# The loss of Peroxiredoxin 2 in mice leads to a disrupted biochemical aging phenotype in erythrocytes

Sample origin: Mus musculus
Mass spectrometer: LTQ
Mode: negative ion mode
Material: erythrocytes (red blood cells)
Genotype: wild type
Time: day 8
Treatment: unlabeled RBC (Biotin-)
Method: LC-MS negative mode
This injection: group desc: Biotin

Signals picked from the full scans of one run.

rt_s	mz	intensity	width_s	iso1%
332	359.3	3.3e4	2	25
332	271.3	1.8e4	2	31
332	345.3	2.1e5	16	-
332	246.3	3.7e4	2	25
332	459.4	1.5e4	7	-
333	302.5	4.9e5	1	18
333	301.6	1.1e5	1	-
333	373.2	1.4e4	7	-
333	248.2	2.6e5	1	18
333	759.5	2.8e4	13	75
334	307.3	1.4e5	1	20
334	270.3	6.9e4	1	-
334	795.2	1.8e4	6	-
334	403.4	6.4e4	16	-
334	524.2	5.6e4	2	-
334	339.3	3.2e4	2	31
334	135.2	1.7e4	16	-
335	205.2	5.7e5	2	17
335	875.6	2.2e4	10	-
335	647.6	1.6e4	5	-
335	835.6	1.4e4	2	-
335	500.2	1.6e5	2	34
335	346.4	6.0e4	16	36
335	820.2	1.8e4	5	-
335	405.4	1.7e4	5	-
335	790.6	1.4e4	7	-
335	173.1	5.3e4	6	13
335	314.5	2.7e4	2	-
336	833.7	4.8e4	7	-
336	794.2	3.4e4	7	-
336	809.1	3.4e4	6	-
336	404.4	2.8e4	7	-
336	295.4	2.0e4	3	31
336	476.4	1.7e4	3	-
336	311.3	3.2e4	5	-
336	382.1	2.1e4	2	-
337	806.3	4.8e4	6	-
337	873.6	4.7e4	11	-
337	528.4	2.3e4	1	-
337	766.5	1.6e4	2	-
337	198.2	1.4e4	9	-
337	416.3	3.3e4	3	-
337	415.4	1.5e4	5	-
337	134.2	1.4e4	2	-
337	318.6	2.7e7	2	19
337	317.8	8.2e6	2	-
337	637.4	6.5e6	2	31
337	635.7	9.6e5	2	-
337	364.3	3.4e5	3	20
337	634.8	2.6e5	2	-
337	363.4	1.4e5	1	-
337	532.2	4.2e4	2	-
337	402.4	4.2e4	2	-
337	533.3	3.4e4	2	-
337	764.2	3.4e4	3	49
337	183.2	3.0e4	56	-
337	380.3	2.9e4	3	-
337	659.1	2.3e4	2	-
337	633.5	2.2e4	4	-
337	377.5	2.0e4	3	-
337	442.3	1.7e4	1	-
337	574.3	1.5e4	2	34
338	636.4	2.8e6	2	-
338	316.8	1.1e6	2	-
338	500.3	1.2e5	2	-
338	379.4	5.0e4	3	-
338	660.0	3.1e4	2	50
338	417.3	2.4e4	4	-
338	377.0	2.2e4	3	-
338	215.3	2.0e4	3	-
338	573.4	1.8e4	3	-
338	221.1	1.6e4	2	-
338	155.2	1.5e4	2	-
338	401.2	1.4e4	4	-
338	664.3	2.7e4	4	37
338	469.0	2.3e4	3	37
338	663.4	2.0e4	4	-
338	504.3	1.9e4	1	-
338	271.3	1.7e4	4	-
339	601.5	4.5e4	2	-
339	820.2	2.5e4	8	63
339	343.3	1.7e4	4	-
339	818.1	1.6e4	12	-
339	602.1	2.8e5	2	20
339	283.3	6.2e6	2	20
339	568.0	1.2e5	2	14
339	329.0	6.4e4	2	-
339	807.4	4.3e4	6	-
339	372.6	1.5e4	3	-
340	113.1	2.2e4	36	-
340	882.0	1.7e4	5	-
341	794.1	3.1e4	9	-
341	834.8	3.0e4	11	-
341	171.2	2.0e4	38	-
341	252.5	1.4e4	9	-
341	526.3	1.6e4	4	43
341	309.4	6.8e4	2	24
341	423.3	1.4e4	12	-
342	497.0	3.4e4	3	37
342	496.2	3.4e4	2	-
